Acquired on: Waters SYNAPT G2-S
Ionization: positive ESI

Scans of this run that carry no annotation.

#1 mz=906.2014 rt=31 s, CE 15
m/e:
355.048 340.995 221.071 429.062 281.034 906.205 207.021 356.047 431.058 430.066 266.984 357.044 415.011 356.054 324.965 400.957 267.979 283.028 147.059 282.035 430.055 484.949 327.945 504.076 359.044 402.948 326.947 432.063 342.992 384.671 341.997 469.114 549.917 483.752 208.020 357.055
Relative:
1.00 0.72 0.69 0.67 0.58 0.42 0.36 0.31 0.29 0.23 0.23 0.22 0.21 0.16 0.13 0.13 0.12 0.12 0.12 0.11 0.10 0.10 0.10 0.09 0.08 0.08 0.08 0.08 0.08 0.07 0.07 0.07 0.07 0.06 0.06 0.06

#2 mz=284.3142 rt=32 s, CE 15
m/e:
284.313 119.089 106.045 270.758 266.987 102.889 244.052 96.923 168.865 81.093 60.041 185.114 271.337 279.918 120.137 132.129 217.254 251.956 55.954 130.130 213.245 219.129 197.959 134.000 210.037 238.107 269.185 71.046 56.949 79.017 211.241 240.119 139.066 138.974 185.945 185.029
Relative:
1.00 0.24 0.24 0.20 0.15 0.11 0.11 0.11 0.10 0.10 0.08 0.08 0.08 0.08 0.08 0.08 0.08 0.08 0.07 0.07 0.07 0.07 0.07 0.06 0.06 0.06 0.06 0.05 0.05 0.05 0.05 0.05 0.05 0.05 0.04 0.04

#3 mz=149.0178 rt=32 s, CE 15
m/e:
55.928 124.069 109.895 99.881 118.047
Relative:
1.00 0.73 0.32 0.16 0.16

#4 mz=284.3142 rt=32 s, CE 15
m/e:
284.312 178.989 256.950 123.075 127.826 187.966 97.031 62.906 107.054 257.048 269.020 270.169 140.959 260.023 267.982 208.052 120.074 146.048 225.058 193.120 57.055 202.080 120.988 135.018
Relative:
1.00 0.16 0.11 0.09 0.07 0.06 0.06 0.06 0.06 0.05 0.05 0.05 0.05 0.04 0.04 0.04 0.03 0.03 0.03 0.03 0.03 0.03 0.03 0.03

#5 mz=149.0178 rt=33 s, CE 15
m/e:
53.142 126.177 120.353
Relative:
1.00 0.89 0.79

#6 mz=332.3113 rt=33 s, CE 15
m/e:
332.311 240.254 91.049 241.258
Relative:
1.00 0.43 0.23 0.10

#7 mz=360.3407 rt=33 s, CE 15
m/e:
360.341 268.284 269.286 91.049
Relative:
1.00 0.41 0.09 0.09

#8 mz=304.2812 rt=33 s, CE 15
m/e:
304.281 212.223 91.049 213.228 77.875 92.055 135.074 262.143 92.051 205.965
Relative:
1.00 0.71 0.61 0.17 0.10 0.05 0.04 0.04 0.04 0.03

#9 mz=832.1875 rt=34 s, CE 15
m/e:
355.050 281.033 221.072 340.999 832.183 356.046 266.984 357.044 429.061 147.056 503.075 222.072 283.032 207.019 326.947 208.024 282.031 400.961 341.997 223.069 327.946 710.872 631.347 358.044 400.953 357.056 415.016 431.061 161.120 289.820 815.418 579.082 418.001 208.018 284.992 326.940
Relative:
1.00 0.53 0.45 0.38 0.38 0.33 0.22 0.21 0.20 0.17 0.15 0.12 0.11 0.11 0.11 0.10 0.09 0.09 0.08 0.07 0.07 0.06 0.06 0.06 0.06 0.06 0.05 0.05 0.05 0.05 0.05 0.05 0.04 0.04 0.04 0.04

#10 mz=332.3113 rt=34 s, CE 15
m/e:
332.311 240.254 91.049 241.258
Relative:
1.00 0.47 0.18 0.07

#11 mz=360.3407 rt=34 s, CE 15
m/e:
360.341 268.284 91.049 269.287
Relative:
1.00 0.44 0.22 0.16

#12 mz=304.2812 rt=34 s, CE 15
m/e:
304.280 212.223 91.049 212.228 213.227 92.051
Relative:
1.00 0.74 0.36 0.32 0.14 0.06

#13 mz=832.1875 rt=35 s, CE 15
m/e:
281.035 355.045 340.997 355.053 832.185 266.981 221.070 207.020 147.058 356.051 357.046 503.085 326.945 73.042 282.035 267.985 147.055 283.029 430.057 223.069 504.071 221.078 208.021 342.994 327.952 504.084 341.995 342.005 415.013 402.956 541.293 354.938 431.061 535.448 295.084 356.034
Relative:
1.00 0.89 0.66 0.58 0.56 0.45 0.41 0.38 0.37 0.21 0.19 0.16 0.16 0.14 0.14 0.14 0.13 0.13 0.13 0.12 0.11 0.11 0.11 0.10 0.10 0.10 0.10 0.09 0.09 0.08 0.07 0.07 0.07 0.07 0.06 0.06

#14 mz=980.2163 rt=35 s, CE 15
m/e:
281.033 340.997 980.214 355.048 429.062 221.071 430.063 147.058 342.002 503.074 207.022 503.085 415.017 356.044 589.897 295.090 341.995 73.044 871.104 142.184 504.079 234.029 209.019 326.945 342.997 302.771 282.033 211.068 415.009 357.050 766.960 355.037 834.171 222.071 575.236 626.499
Relative:
1.00 0.84 0.56 0.44 0.38 0.25 0.24 0.23 0.22 0.18 0.18 0.16 0.16 0.15 0.13 0.13 0.13 0.12 0.12 0.11 0.11 0.11 0.11 0.10 0.10 0.10 0.10 0.08 0.08 0.08 0.08 0.08 0.07 0.07 0.07 0.07

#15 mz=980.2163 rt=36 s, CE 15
m/e:
429.063 355.048 281.033 221.069 207.020 341.001 980.220 430.065 503.073 222.072 340.993 283.031 266.981 415.012 686.317 342.001 451.070 431.064 416.008 282.035 147.058 855.678 356.046 351.849 282.029 861.435 442.721 356.391 149.038 504.078 772.937 328.950 811.886 911.464 417.490 503.088
Relative:
1.00 0.88 0.85 0.54 0.43 0.32 0.30 0.25 0.25 0.18 0.16 0.15 0.15 0.13 0.11 0.11 0.11 0.11 0.10 0.10 0.10 0.09 0.09 0.08 0.08 0.08 0.08 0.08 0.07 0.07 0.07 0.07 0.07 0.07 0.07 0.06

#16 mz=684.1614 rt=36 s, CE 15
m/e:
340.997 429.062 266.984 221.071 341.997 355.049 684.162 207.021 430.062 356.052 222.073 281.034 324.968 73.043 147.058 342.997 431.054 402.956 149.037 432.066 267.983 356.042 431.067 344.994 617.723 282.038 208.022 400.955 538.400 569.047 624.892 74.047 630.794
Relative:
1.00 0.48 0.44 0.40 0.40 0.36 0.34 0.30 0.24 0.18 0.18 0.18 0.15 0.15 0.15 0.14 0.12 0.10 0.08 0.08 0.07 0.07 0.06 0.06 0.06 0.06 0.06 0.05 0.05 0.05 0.05 0.04 0.04

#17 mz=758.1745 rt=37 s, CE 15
m/e:
281.034 340.995 758.176 282.033 221.072 147.058 429.058 207.020 416.012 503.074 355.046 266.982 326.945 341.997 400.958 342.998 73.044 208.021 357.045 327.946 342.988 415.011 283.030 505.072 404.383 149.040 324.970 401.958 431.056 356.045 148.059 476.981 324.962
Relative:
1.00 0.49 0.29 0.24 0.19 0.19 0.18 0.16 0.16 0.15 0.13 0.11 0.10 0.09 0.09 0.07 0.06 0.06 0.06 0.06 0.05 0.05 0.05 0.05 0.05 0.05 0.05 0.04 0.04 0.04 0.04 0.04 0.04

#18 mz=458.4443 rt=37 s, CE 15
m/e:
458.445 366.387 367.388 212.224 198.207 213.227 104.064 405.771 424.186 111.110
Relative:
1.00 0.34 0.22 0.20 0.06 0.04 0.02 0.02 0.02 0.01

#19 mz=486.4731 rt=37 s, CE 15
m/e:
486.475 394.416 240.256 395.418 390.061 212.225 251.098 240.250 414.130 418.879 112.105 147.056 318.295 395.427 91.047 263.986 384.153 388.096 439.408 287.117 371.076 64.000 277.259 340.995 400.965 354.880 421.396
Relative:
1.00 0.44 0.11 0.11 0.09 0.08 0.05 0.04 0.04 0.04 0.04 0.04 0.03 0.03 0.03 0.03 0.03 0.03 0.03 0.02 0.02 0.02 0.02 0.02 0.02 0.02 0.02

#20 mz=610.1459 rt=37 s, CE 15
m/e:
355.047 266.983 356.049 357.046 221.069 281.032 400.961 401.959 221.073 267.982 222.073 250.949 149.037 73.041 326.945 147.056 284.997 282.034 415.010 341.000 268.979 207.020 207.026 268.987 400.970 358.045 416.012 554.246 512.487 384.937 402.953 114.887 358.053 276.873
Relative:
1.00 0.74 0.49 0.34 0.26 0.24 0.17 0.14 0.13 0.13 0.13 0.12 0.10 0.10 0.10 0.08 0.07 0.07 0.07 0.07 0.07 0.07 0.07 0.07 0.06 0.05 0.05 0.05 0.05 0.05 0.04 0.04 0.04 0.04

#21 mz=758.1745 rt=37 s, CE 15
m/e:
281.034 758.175 340.998 221.071 429.062 147.058 207.020 415.013 73.042 355.049 326.948 283.032 503.075 341.997 416.012 327.950 282.033 222.072 356.050 417.004 268.980 357.049 149.035 504.081 295.086
Relative:
1.00 0.48 0.44 0.29 0.25 0.24 0.22 0.21 0.19 0.18 0.14 0.12 0.12 0.11 0.10 0.09 0.09 0.08 0.07 0.07 0.06 0.05 0.05 0.04 0.04

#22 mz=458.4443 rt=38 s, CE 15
m/e:
458.444 366.388 212.225 367.384 198.211 369.403 243.281 58.063 367.394 213.225 213.233 368.396 80.043 400.735 282.048 429.058
Relative:
1.00 0.64 0.38 0.10 0.07 0.07 0.06 0.05 0.05 0.04 0.03 0.03 0.03 0.03 0.03 0.03

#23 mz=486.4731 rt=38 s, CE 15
m/e:
486.476 394.419 395.418 212.225 240.251 396.428 91.052 226.236 293.087 115.145 396.346 402.187 339.219 371.145 377.349 171.067 248.033 383.665 240.259 241.255 299.263 192.092
Relative:
1.00 0.62 0.24 0.17 0.11 0.07 0.06 0.04 0.04 0.04 0.04 0.03 0.03 0.03 0.03 0.03 0.03 0.03 0.03 0.03 0.03 0.03

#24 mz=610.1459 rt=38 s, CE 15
m/e:
355.048 266.984 281.034 221.073 267.983 356.045 147.056 357.046 400.957 282.035 326.943 356.054 415.020 576.224 265.006 610.142 268.979 328.946 73.043 207.019 440.198 577.085 490.019 434.389 401.961 284.995 358.047 339.023 416.007 222.070 149.035 405.138 402.952 107.045 249.977 549.290
Relative:
1.00 0.88 0.57 0.47 0.29 0.28 0.27 0.25 0.22 0.18 0.14 0.13 0.11 0.10 0.10 0.08 0.08 0.08 0.08 0.08 0.07 0.07 0.06 0.06 0.06 0.06 0.06 0.05 0.05 0.05 0.05 0.04 0.04 0.04 0.04 0.04

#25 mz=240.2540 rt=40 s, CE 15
m/e:
240.253 136.088 200.093 135.046 125.037 78.956 127.049 121.085 137.102 88.953 207.141 158.000 142.149 72.948 59.890 175.840 183.222 206.969 69.899 109.094 69.059 71.103 135.970 140.962 187.977 107.143 180.134 219.991 230.791 128.098 94.021 138.951 211.039 71.994 94.057 130.130
Relative:
1.00 0.12 0.12 0.10 0.09 0.09 0.08 0.08 0.07 0.07 0.07 0.07 0.07 0.06 0.06 0.06 0.06 0.06 0.06 0.06 0.05 0.05 0.05 0.05 0.05 0.05 0.05 0.04 0.04 0.04 0.04 0.04 0.04 0.04 0.04 0.04

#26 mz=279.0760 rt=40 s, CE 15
m/e:
201.033 279.078 279.072 201.042 183.024 202.037 128.055 173.040 134.091 258.748 223.051 133.010 235.255 146.088 165.127 148.982 197.081 136.072 106.998 111.934
Relative:
1.00 0.60 0.29 0.15 0.11 0.11 0.11 0.10 0.08 0.07 0.07 0.06 0.06 0.06 0.05 0.05 0.05 0.04 0.04 0.04

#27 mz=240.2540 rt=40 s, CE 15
m/e:
240.254 156.088 93.063 201.781 168.157 79.050 168.055 101.059 217.855 201.028
Relative:
1.00 0.25 0.21 0.20 0.16 0.11 0.11 0.08 0.08 0.08

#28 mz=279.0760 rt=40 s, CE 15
m/e:
201.033 279.077 174.045 173.042 173.034 154.066 130.067 172.025 202.037 138.084 141.061 146.087 152.055 221.049
Relative:
1.00 0.45 0.24 0.16 0.10 0.08 0.07 0.07 0.06 0.05 0.05 0.05 0.05 0.05

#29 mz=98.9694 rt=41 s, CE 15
m/e:
66.043 58.015 81.078 95.896 70.907 67.936 74.070 56.999 77.972
Relative:
1.00 0.89 0.61 0.58 0.42 0.33 0.26 0.25 0.25

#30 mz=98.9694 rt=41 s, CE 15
m/e:
68.789 64.297 70.284 93.451
Relative:
1.00 0.46 0.41 0.34
